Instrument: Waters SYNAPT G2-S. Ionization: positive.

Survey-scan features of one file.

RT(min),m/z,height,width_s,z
0.76,237.222,5.0e2,9,-
0.76,845.694,4.6e2,23,-
0.76,391.282,3.9e2,17,-
0.76,158.970,3.9e2,12,-
0.76,136.074,3.3e2,6,-
0.76,202.894,3.1e2,8,-
0.78,267.951,5.0e2,11,-
0.78,522.594,3.8e2,10,-
0.78,193.128,3.7e2,13,-
0.78,283.262,3.0e2,7,-
0.79,193.930,4.1e2,20,-
0.79,702.498,3.4e2,8,-
0.79,261.182,3.2e2,14,-
0.83,201.887,6.2e2,8,-
0.83,186.922,4.5e2,10,-
0.85,169.108,5.1e2,21,-
0.85,293.207,2.9e2,5,-
0.86,441.800,4.1e2,8,-
